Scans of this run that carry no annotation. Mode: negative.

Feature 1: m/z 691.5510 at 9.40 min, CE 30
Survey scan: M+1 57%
strong (>30%): 121.0295 422.2403 425.0037 457.1165

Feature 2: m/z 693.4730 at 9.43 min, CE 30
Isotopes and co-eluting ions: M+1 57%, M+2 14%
strong (>30%): 81.1374 117.6986 645.4529

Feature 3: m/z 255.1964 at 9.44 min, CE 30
strong (>30%): 255.2324
medium (5-30%): 255.1970
weak (<5%): 255.1624 255.2596

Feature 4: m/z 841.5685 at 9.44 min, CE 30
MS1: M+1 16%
strong (>30%): 255.2332 256.2374 301.2192 302.2203 303.2244 767.5338
medium (5-30%): 125.1219 257.2387 258.2330 281.2505 304.2235 363.7910 627.0968 766.5235

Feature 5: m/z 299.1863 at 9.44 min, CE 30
strong (>30%): 59.0140 83.0499 87.0087 299.1884

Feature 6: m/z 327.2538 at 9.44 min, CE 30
strong (>30%): 59.0137 309.2433 327.2563
medium (5-30%): 57.0344 177.9871 270.9771 292.9586

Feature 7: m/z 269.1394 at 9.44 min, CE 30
strong (>30%): 65.9348

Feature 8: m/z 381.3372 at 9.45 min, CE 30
strong (>30%): 381.3337
medium (5-30%): 96.1734 100.0794 112.6449 157.3583

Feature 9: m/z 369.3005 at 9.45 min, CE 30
strong (>30%): 59.0138 241.8996 278.0188

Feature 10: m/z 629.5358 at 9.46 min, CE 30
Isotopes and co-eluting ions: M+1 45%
strong (>30%): 94.7949 137.7368 211.4223 363.2505 435.7633 465.9070

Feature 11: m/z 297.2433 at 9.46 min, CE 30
strong (>30%): 297.2431
medium (5-30%): 297.1739 297.2023 297.2798

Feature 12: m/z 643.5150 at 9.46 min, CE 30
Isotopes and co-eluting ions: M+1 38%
strong (>30%): 93.2316 111.3843 131.6257 192.8389

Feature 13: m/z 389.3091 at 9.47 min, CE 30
strong (>30%): 59.0138
medium (5-30%): 86.5926 262.5160 296.6302

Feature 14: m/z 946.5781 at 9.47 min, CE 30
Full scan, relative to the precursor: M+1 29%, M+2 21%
strong (>30%): 141.0168
medium (5-30%): 126.8431 166.1489 648.5676

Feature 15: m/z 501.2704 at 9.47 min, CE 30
strong (>30%): 59.0139 73.1643 123.6913 129.4559 266.9794

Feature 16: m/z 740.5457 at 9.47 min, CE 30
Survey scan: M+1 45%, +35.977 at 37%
strong (>30%): 241.2168 288.2928 293.2121 740.5435
medium (5-30%): 152.9960 251.2007 253.2181 265.2173 267.2340 279.2337 281.2480 288.3300 289.2966 305.2497 464.3185
weak (<5%): 285.2461 738.4222

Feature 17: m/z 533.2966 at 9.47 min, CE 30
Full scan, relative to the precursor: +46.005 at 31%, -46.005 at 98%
strong (>30%): 59.0138 104.0111 264.1645 403.1181 498.8780

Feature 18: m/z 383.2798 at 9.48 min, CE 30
strong (>30%): 70.1220 74.7726 142.8502 383.2834

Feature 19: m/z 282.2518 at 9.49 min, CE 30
strong (>30%): 282.2523
medium (5-30%): 54.6087 81.2669 96.5994 163.3582 184.3019 221.5737 243.1798

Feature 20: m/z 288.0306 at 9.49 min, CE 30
strong (>30%): 59.0138
medium (5-30%): 203.9732 227.9724
weak (<5%): 185.9627

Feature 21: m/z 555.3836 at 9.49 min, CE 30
strong (>30%): 555.3882
medium (5-30%): 72.3633 90.4321 105.4345 127.2533 204.0343 340.6405

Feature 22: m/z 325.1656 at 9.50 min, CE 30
strong (>30%): 110.8547 166.0660 197.7624 281.2132 296.2979

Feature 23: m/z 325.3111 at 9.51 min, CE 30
strong (>30%): 325.3136
medium (5-30%): 157.8614

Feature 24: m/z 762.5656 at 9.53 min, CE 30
strong (>30%): 279.2330 295.2282 303.2327
medium (5-30%): 88.0657 277.2178 301.2196 304.2378 310.7538 448.3205 466.3303

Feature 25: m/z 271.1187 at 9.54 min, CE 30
strong (>30%): 227.1292 271.1185

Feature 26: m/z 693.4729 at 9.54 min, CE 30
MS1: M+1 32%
strong (>30%): 76.4686 78.2373 92.2297 119.9663 242.6473 259.6052 278.5378 357.1263 393.5183 453.1627

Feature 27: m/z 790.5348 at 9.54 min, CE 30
strong (>30%): 281.2485 301.2172
medium (5-30%): 168.0431 224.0695 257.2273 302.2207 506.3245 790.5381

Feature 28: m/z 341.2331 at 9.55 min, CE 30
strong (>30%): 59.0143 97.9182 99.0742 130.1156 202.0256 204.9000 341.2313

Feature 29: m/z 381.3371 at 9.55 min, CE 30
strong (>30%): 381.3321
medium (5-30%): 57.4432 58.3822 58.4065 118.8012

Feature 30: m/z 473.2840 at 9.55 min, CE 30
strong (>30%): 59.0136 473.2813
medium (5-30%): 87.0084 111.9804 358.0214

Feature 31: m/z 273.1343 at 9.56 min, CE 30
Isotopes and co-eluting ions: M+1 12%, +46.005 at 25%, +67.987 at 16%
strong (>30%): 57.0348 59.0139 87.0087 213.0778 273.1363

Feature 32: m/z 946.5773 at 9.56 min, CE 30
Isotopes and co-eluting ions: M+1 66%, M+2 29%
strong (>30%): 141.0168
medium (5-30%): 701.7678
weak (<5%): 740.3845

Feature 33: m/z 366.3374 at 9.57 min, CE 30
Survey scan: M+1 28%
strong (>30%): 366.3378
weak (<5%): 79.8827 90.9797 195.2379 204.8928 321.3149

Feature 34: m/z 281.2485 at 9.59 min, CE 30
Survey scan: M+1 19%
strong (>30%): 281.2487
weak (<5%): 281.1412 281.1822 281.3304

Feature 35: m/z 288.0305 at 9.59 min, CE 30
strong (>30%): 59.0138
medium (5-30%): 185.9632 203.9722 227.9717
weak (<5%): 228.9804

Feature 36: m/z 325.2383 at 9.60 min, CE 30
strong (>30%): 325.2376
medium (5-30%): 212.3405

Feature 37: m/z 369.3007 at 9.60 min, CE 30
strong (>30%): 369.3050
medium (5-30%): 104.8942 221.8136 247.7591

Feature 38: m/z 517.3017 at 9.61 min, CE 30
strong (>30%): 59.0140 73.0295 97.0662 113.0613 505.9920

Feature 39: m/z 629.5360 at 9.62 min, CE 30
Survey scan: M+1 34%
strong (>30%): 75.2548 85.1575 423.5226 533.2617

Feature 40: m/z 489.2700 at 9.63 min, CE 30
strong (>30%): 59.0138 65.0529 87.0088 189.7955 489.2759

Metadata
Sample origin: Caenorhabditis elegans
MS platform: Thermo Orbitrap ID-X Tribrid
Material: whole worms (day 1 adults)
Method: negative mode lipidomics, C18
Medium: NGM plates with OP50, 51 mM NaCl
Genotype: wild type
Time: day 1 adult
This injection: sample source: C.Elegans tissue
Title: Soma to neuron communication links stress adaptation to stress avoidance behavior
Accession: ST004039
